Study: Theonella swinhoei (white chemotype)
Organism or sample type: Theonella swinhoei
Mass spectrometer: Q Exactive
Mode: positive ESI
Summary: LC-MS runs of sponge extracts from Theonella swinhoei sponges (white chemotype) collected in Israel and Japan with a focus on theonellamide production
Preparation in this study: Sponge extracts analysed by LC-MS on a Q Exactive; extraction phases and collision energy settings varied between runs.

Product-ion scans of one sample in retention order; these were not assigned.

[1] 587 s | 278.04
<peaks>
peak(90.948, 2)
peak(116.964, 2)
peak(118.943, 16)
peak(131.987, 2)
peak(136.953, 9)
peak(149.023, 13)
peak(158.994, 3)
peak(160.989, 52)
peak(177.005, 6)
peak(179.000, 100)
peak(197.011, 3)
</peaks>

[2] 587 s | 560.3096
<peaks>
peak(87.045, 2)
peak(89.060, 15)
peak(105.034, 8)
peak(113.060, 4)
peak(133.086, 5)
peak(145.065, 2)
peak(173.060, 100)
peak(174.063, 12)
peak(175.076, 14)
peak(189.091, 3)
peak(217.086, 13)
peak(219.102, 3)
</peaks>

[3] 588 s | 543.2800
<peaks>
peak(173.060, 100)
peak(174.063, 14)
peak(175.076, 11)
peak(177.113, 4)
peak(189.091, 3)
peak(217.086, 16)
peak(218.089, 3)
peak(219.102, 6)
peak(437.236, 2)
peak(541.123, 3)
peak(541.259, 3)
peak(543.276, 4)
</peaks>

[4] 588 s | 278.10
<peaks>
peak(118.943, 16)
peak(136.953, 7)
peak(149.023, 16)
peak(158.994, 3)
peak(160.989, 50)
peak(177.005, 6)
peak(179.000, 100)
peak(191.000, 2)
peak(197.010, 3)
</peaks>

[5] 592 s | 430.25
<peaks>
peak(133.086, 68)
peak(161.997, 24)
peak(165.992, 28)
peak(175.075, 68)
peak(177.112, 24)
peak(206.023, 36)
peak(208.953, 75)
peak(210.950, 29)
peak(230.024, 28)
peak(274.012, 85)
peak(281.866, 26)
peak(285.010, 43)
peak(292.024, 40)
peak(299.876, 23)
peak(303.871, 27)
peak(316.061, 26)
peak(316.879, 100)
peak(318.896, 60)
peak(332.871, 24)
peak(333.883, 35)
peak(334.891, 48)
peak(338.804, 26)
peak(352.821, 37)
peak(355.070, 44)
peak(356.910, 35)
peak(359.027, 67)
peak(361.026, 23)
peak(374.922, 47)
</peaks>

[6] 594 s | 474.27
<peaks>
peak(133.086, 54)
peak(148.062, 6)
peak(167.055, 4)
peak(167.070, 4)
peak(170.076, 6)
peak(173.060, 12)
peak(175.075, 100)
peak(176.079, 13)
peak(177.113, 19)
peak(217.086, 4)
peak(219.102, 29)
peak(220.105, 5)
peak(223.096, 5)
peak(225.043, 7)
peak(225.112, 6)
peak(239.095, 8)
peak(251.091, 21)
peak(253.107, 8)
peak(253.141, 4)
peak(277.180, 5)
peak(283.175, 4)
peak(299.062, 7)
peak(323.185, 4)
peak(367.211, 7)
peak(387.776, 4)
peak(388.775, 4)
peak(457.243, 5)
peak(459.258, 8)
</peaks>

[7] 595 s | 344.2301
<peaks>
peak(89.060, 15)
peak(98.985, 100)
peak(105.034, 8)
peak(116.995, 3)
peak(133.086, 6)
peak(174.992, 15)
peak(175.075, 16)
peak(176.079, 3)
peak(176.989, 3)
</peaks>

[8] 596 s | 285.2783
<peaks>
peak(55.055, 8)
peak(57.071, 54)
peak(63.000, 9)
peak(67.055, 4)
peak(69.071, 89)
peak(71.050, 5)
peak(71.086, 64)
peak(72.090, 3)
peak(81.070, 8)
peak(83.086, 15)
peak(85.065, 4)
peak(85.102, 28)
peak(89.060, 4)
peak(95.086, 8)
peak(97.102, 9)
peak(98.985, 11)
peak(103.076, 3)
peak(109.101, 7)
peak(111.117, 100)
peak(113.060, 14)
peak(114.961, 4)
peak(121.101, 4)
peak(123.117, 10)
peak(125.000, 5)
peak(135.117, 4)
peak(159.138, 11)
peak(160.976, 6)
peak(268.978, 4)
</peaks>

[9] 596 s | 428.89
<peaks>
peak(133.086, 23)
peak(175.075, 100)
peak(176.079, 8)
peak(208.953, 22)
peak(219.102, 27)
peak(225.112, 9)
peak(251.091, 11)
peak(253.107, 16)
peak(285.010, 14)
peak(288.848, 9)
peak(306.858, 12)
peak(311.294, 9)
peak(315.965, 8)
peak(316.879, 11)
peak(325.811, 8)
peak(338.804, 12)
peak(340.821, 15)
peak(347.899, 16)
peak(352.823, 42)
peak(355.071, 9)
peak(358.831, 10)
peak(359.028, 26)
peak(360.027, 8)
peak(367.808, 14)
peak(368.813, 8)
peak(370.807, 17)
peak(385.818, 25)
peak(413.076, 9)
</peaks>

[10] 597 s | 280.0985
<peaks>
peak(57.071, 2)
peak(72.938, 3)
peak(74.953, 2)
peak(89.940, 2)
peak(90.948, 5)
peak(116.948, 3)
peak(116.964, 2)
peak(118.943, 62)
peak(130.979, 2)
peak(131.987, 2)
peak(136.953, 33)
peak(149.023, 10)
peak(158.994, 2)
peak(160.989, 58)
peak(161.992, 4)
peak(177.005, 4)
peak(179.000, 100)
peak(180.002, 7)
peak(197.010, 2)
</peaks>

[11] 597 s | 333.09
<peaks>
peak(98.985, 100)
peak(100.989, 4)
peak(102.128, 3)
peak(158.995, 3)
peak(170.914, 2)
peak(174.992, 6)
peak(176.989, 10)
peak(185.901, 4)
peak(188.925, 4)
peak(202.984, 3)
peak(203.912, 4)
peak(205.001, 5)
peak(212.961, 4)
peak(218.995, 3)
peak(220.995, 6)
peak(229.927, 6)
peak(230.972, 10)
peak(239.005, 3)
peak(245.069, 5)
peak(246.990, 3)
peak(247.937, 3)
peak(252.894, 3)
peak(263.042, 6)
peak(263.080, 3)
peak(265.038, 3)
peak(281.053, 3)
peak(288.849, 5)
peak(306.859, 6)
</peaks>

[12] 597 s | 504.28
<peaks>
peak(148.062, 13)
peak(167.070, 10)
peak(170.075, 16)
peak(175.076, 10)
peak(177.113, 32)
peak(179.107, 11)
peak(192.088, 16)
peak(203.107, 14)
peak(205.086, 37)
peak(221.117, 10)
peak(223.096, 13)
peak(225.112, 16)
peak(249.112, 23)
peak(251.091, 52)
peak(253.107, 22)
peak(265.142, 14)
peak(277.180, 11)
peak(293.138, 52)
peak(294.142, 12)
peak(311.148, 17)
peak(323.184, 17)
peak(355.174, 16)
peak(367.211, 48)
peak(368.215, 10)
peak(399.201, 19)
peak(487.253, 100)
peak(488.258, 26)
peak(489.265, 16)
</peaks>
